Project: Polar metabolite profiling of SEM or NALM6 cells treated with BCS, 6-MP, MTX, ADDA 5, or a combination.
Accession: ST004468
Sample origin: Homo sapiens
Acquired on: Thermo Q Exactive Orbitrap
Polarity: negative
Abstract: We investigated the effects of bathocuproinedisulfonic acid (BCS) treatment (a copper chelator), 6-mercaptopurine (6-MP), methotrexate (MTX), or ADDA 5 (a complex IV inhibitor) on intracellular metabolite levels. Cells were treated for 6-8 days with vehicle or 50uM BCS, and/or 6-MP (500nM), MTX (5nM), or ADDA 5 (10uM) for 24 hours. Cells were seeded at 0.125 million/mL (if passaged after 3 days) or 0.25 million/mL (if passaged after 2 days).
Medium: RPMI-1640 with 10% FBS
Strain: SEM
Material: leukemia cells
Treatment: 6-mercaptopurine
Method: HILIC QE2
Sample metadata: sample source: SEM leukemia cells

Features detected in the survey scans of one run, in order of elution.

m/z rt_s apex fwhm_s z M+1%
80.965 189 9.8e5 152 - -
197.978 189 2.9e5 15 - -
309.019 189 2.4e5 24 1 11
198.061 189 1.5e5 22 - -
191.047 189 1.5e5 40 - -
219.042 191 3.8e5 25 - -
108.005 191 2.9e5 37 - -
336.019 191 1.3e5 22 - -
490.881 192 1.7e6 33 1 18
442.932 192 6.4e5 28 1 25
151.995 192 3.8e5 28 - -
399.943 192 3.5e5 24 1 20
293.078 192 2.4e5 29 1 7
199.962 192 2.0e5 24 - -
680.053 192 1.7e5 9 - -
135.016 192 1.6e5 15 - -
250.018 193 2.4e5 27 - -
186.115 194 3.3e5 29 - -
522.853 194 2.0e5 22 - -
578.073 195 1.9e5 12 1 30
147.021 195 1.1e6 79 - -
209.058 195 6.8e5 31 - -
128.037 195 4.1e5 60 - -
492.877 195 3.8e5 32 1 15
198.987 195 2.5e5 25 - -
149.995 195 1.2e5 6 - -
545.044 196 3.5e5 31 - -
681.036 196 1.7e5 10 1 28
124.995 197 7.7e5 9 - -
340.014 197 5.7e5 13 1 19
564.004 197 4.3e5 14 1 30
197.978 197 2.9e5 16 - -
183.067 197 2.4e5 16 - -
106.042 197 2.2e5 6 - -
251.068 197 2.0e5 16 - -
119.063 197 1.7e5 31 - -
153.993 197 1.5e5 12 - -
394.072 197 1.4e5 31 - -
179.047 198 4.0e5 43 - -
311.089 198 2.4e5 20 1 21
449.012 198 1.9e5 26 - -
200.987 198 1.7e5 25 - -
480.892 199 1.3e5 26 - -
163.053 199 8.8e5 35 - -
396.999 199 6.4e5 29 - -
202.037 199 3.2e5 15 - -
206.094 199 2.6e5 28 - -
131.063 199 1.6e5 28 - -
154.968 199 1.4e5 7 - -
361.996 199 1.3e5 12 - -
193.063 201 9.3e5 35 1 8
443.095 201 5.2e5 38 - -
256.047 201 4.4e5 29 1 15
175.052 201 4.2e5 28 - -
165.998 201 1.8e5 53 - -
165.994 201 1.7e5 56 - -
182.047 201 1.6e5 35 - -
142.964 202 1.5e6 9 - -
341.099 202 1.7e5 38 - -
212.057 202 1.7e5 51 - -
213.982 202 1.6e5 16 - -
383.976 204 2.8e5 25 - -
291.983 204 4.8e5 22 - -
441.079 204 3.5e5 30 1 22
458.876 204 1.6e5 32 - -
224.978 204 1.5e5 39 - -
152.037 204 1.4e5 26 - -
277.983 204 1.3e5 6 - -
289.001 204 1.3e5 20 - -
410.989 205 1.4e5 16 - -
165.020 205 1.9e5 59 - -
244.008 205 1.8e5 10 - -
172.000 205 1.3e5 7 - -
412.955 206 2.2e6 20 1 17
287.997 207 7.1e5 24 - -
392.986 207 4.0e5 35 1 21
212.974 207 2.0e5 20 - -
125.998 207 1.5e5 7 - -
410.932 208 1.4e5 18 - -
135.031 208 1.4e6 16 - -
85.029 208 5.8e5 39 - -
292.974 208 3.1e5 16 1 27
223.073 208 2.6e5 22 - -
337.980 208 2.6e5 26 - -
184.970 208 2.1e5 12 - -
257.031 208 2.0e5 14 - -
195.004 208 1.8e5 19 - -
154.996 208 1.5e5 15 - -
887.860 208 1.4e5 12 - -
437.012 209 1.9e5 15 - -
89.024 210 9.9e5 17 - -
161.010 210 4.9e5 13 - -
140.000 210 4.1e5 19 - -
94.996 210 4.0e5 10 - -
220.019 210 2.9e5 13 - -
167.000 210 2.2e5 17 - -
370.036 210 2.1e5 25 - -
208.987 210 1.9e5 13 - -
152.000 211 1.7e6 16 - -
117.021 211 8.9e5 15 - -
